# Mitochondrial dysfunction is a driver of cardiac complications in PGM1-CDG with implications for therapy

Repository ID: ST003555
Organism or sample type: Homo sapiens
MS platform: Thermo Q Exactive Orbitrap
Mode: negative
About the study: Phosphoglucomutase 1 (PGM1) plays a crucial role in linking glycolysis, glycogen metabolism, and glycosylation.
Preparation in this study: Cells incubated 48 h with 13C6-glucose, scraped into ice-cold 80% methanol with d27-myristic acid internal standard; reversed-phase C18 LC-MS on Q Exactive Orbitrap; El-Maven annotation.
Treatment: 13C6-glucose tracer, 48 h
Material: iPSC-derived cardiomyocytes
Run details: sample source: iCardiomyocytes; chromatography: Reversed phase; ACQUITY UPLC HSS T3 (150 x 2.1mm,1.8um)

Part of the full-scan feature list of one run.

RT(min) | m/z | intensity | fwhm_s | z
24.66 | 574.387 | 9.9e5 | 11 | 1
24.66 | 481.328 | 5.3e5 | 20 | -
24.67 | 212.165 | 3.9e6 | 22 | -
24.67 | 313.213 | 1.1e6 | 52 | -
24.67 | 471.308 | 8.1e5 | 14 | -
24.67 | 539.334 | 8.0e5 | 33 | -
24.68 | 244.155 | 1.9e6 | 20 | -
24.69 | 142.124 | 5.9e6 | 13 | 1
24.69 | 347.233 | 9.8e5 | 13 | -
24.69 | 191.108 | 6.5e5 | 15 | -
24.71 | 312.127 | 2.0e6 | 11 | -
24.72 | 251.176 | 1.8e6 | 15 | -
24.72 | 240.124 | 1.2e6 | 26 | -
24.72 | 209.166 | 7.3e5 | 75 | -
24.73 | 227.129 | 1.5e7 | 3 | -
24.73 | 342.227 | 1.0e7 | 15 | 1
24.73 | 509.360 | 4.6e6 | 13 | 1
24.73 | 213.169 | 5.5e5 | 22 | -
24.75 | 310.165 | 1.5e6 | 18 | 1
24.75 | 183.139 | 1.4e6 | 13 | -
24.75 | 454.281 | 7.7e5 | 11 | -
24.75 | 537.318 | 5.0e5 | 12 | -
24.76 | 227.129 | 1.6e7 | 10 | 1
24.76 | 282.171 | 2.7e6 | 18 | -
24.76 | 266.139 | 8.0e5 | 44 | -
24.76 | 512.343 | 7.7e5 | 17 | -
24.78 | 166.124 | 9.6e5 | 13 | -
24.78 | 370.186 | 5.4e5 | 19 | -
24.79 | 184.134 | 5.3e6 | 13 | 1
24.79 | 140.145 | 5.4e5 | 11 | -
24.80 | 511.339 | 2.6e6 | 25 | -
24.80 | 456.296 | 6.5e5 | 14 | -
24.80 | 285.181 | 5.6e5 | 16 | -
24.80 | 229.144 | 1.0e7 | 13 | 1
24.81 | 510.392 | 1.9e6 | 13 | 1
24.81 | 319.215 | 6.5e5 | 15 | -
24.81 | 237.161 | 5.2e5 | 17 | -
24.82 | 343.259 | 1.2e7 | 14 | 1
24.82 | 344.207 | 3.4e6 | 19 | 1
24.82 | 238.145 | 1.9e6 | 21 | -
24.82 | 199.134 | 9.0e5 | 20 | -
24.83 | 156.100 | 5.2e5 | 10 | -
24.83 | 340.285 | 5.1e5 | 22 | -
24.84 | 330.191 | 6.0e5 | 34 | -
24.86 | 352.157 | 5.1e5 | 45 | -
24.87 | 289.165 | 8.4e5 | 33 | -
24.88 | 116.929 | 1.1e7 | 32 | -
24.88 | 242.176 | 5.2e6 | 14 | 1
24.88 | 116.921 | 4.8e6 | 54 | 1
24.88 | 138.092 | 6.8e5 | 13 | -
24.89 | 243.171 | 2.3e6 | 13 | 1
24.89 | 283.239 | 2.3e6 | 15 | -
24.89 | 238.108 | 1.1e6 | 10 | -
24.89 | 113.097 | 5.4e5 | 44 | -
24.90 | 209.118 | 8.6e5 | 15 | -
24.90 | 303.192 | 7.1e5 | 13 | -
24.90 | 225.161 | 5.3e5 | 20 | -
24.90 | 286.238 | 5.1e5 | 110 | -
24.91 | 210.146 | 1.0e6 | 11 | -
24.93 | 87.009 | 4.9e6 | 326 | -
24.93 | 296.150 | 9.2e5 | 21 | -
24.94 | 312.181 | 4.3e6 | 20 | 1
24.94 | 523.339 | 1.4e6 | 25 | 1
24.94 | 236.096 | 7.8e5 | 11 | -
24.94 | 197.118 | 7.0e5 | 37 | -
24.94 | 483.308 | 5.8e5 | 18 | -
24.95 | 142.087 | 6.9e5 | 124 | -
24.96 | 356.207 | 2.9e6 | 24 | -
24.98 | 227.176 | 2.7e6 | 41 | -
24.98 | 222.150 | 1.1e6 | 37 | -
24.99 | 213.149 | 1.1e6 | 17 | -
24.99 | 226.139 | 9.0e5 | 12 | -
25.01 | 298.165 | 1.1e6 | 39 | 1
25.01 | 256.119 | 6.0e5 | 22 | -
25.02 | 228.160 | 1.4e7 | 26 | -
25.02 | 357.210 | 5.6e5 | 17 | -
25.04 | 268.155 | 5.0e6 | 13 | 1
25.04 | 132.923 | 4.9e6 | 54 | -
25.04 | 272.186 | 2.3e6 | 64 | 1
25.05 | 229.164 | 1.8e6 | 26 | -
25.05 | 258.171 | 1.1e6 | 16 | -
25.06 | 507.344 | 1.9e6 | 35 | 1
25.06 | 226.139 | 6.7e5 | 16 | -
25.06 | 359.226 | 5.0e5 | 14 | -
25.07 | 574.387 | 6.9e5 | 11 | 1
25.07 | 407.255 | 6.2e5 | 15 | -
25.08 | 347.233 | 1.5e6 | 15 | 1
25.09 | 256.155 | 1.2e7 | 13 | 1
25.09 | 223.095 | 3.8e6 | 16 | -
25.09 | 210.145 | 7.5e5 | 21 | -
25.10 | 354.191 | 2.4e6 | 11 | 1
25.10 | 210.146 | 6.7e5 | 7 | -
25.11 | 160.106 | 5.5e5 | 208 | -
25.12 | 225.149 | 1.2e6 | 14 | -
25.14 | 367.296 | 1.4e6 | 14 | 1
25.15 | 254.176 | 6.3e6 | 16 | 1
25.15 | 300.181 | 1.7e6 | 60 | 1
25.15 | 255.171 | 5.8e5 | 17 | -
25.16 | 155.002 | 1.4e6 | 217 | -
25.19 | 214.181 | 1.8e6 | 337 | -
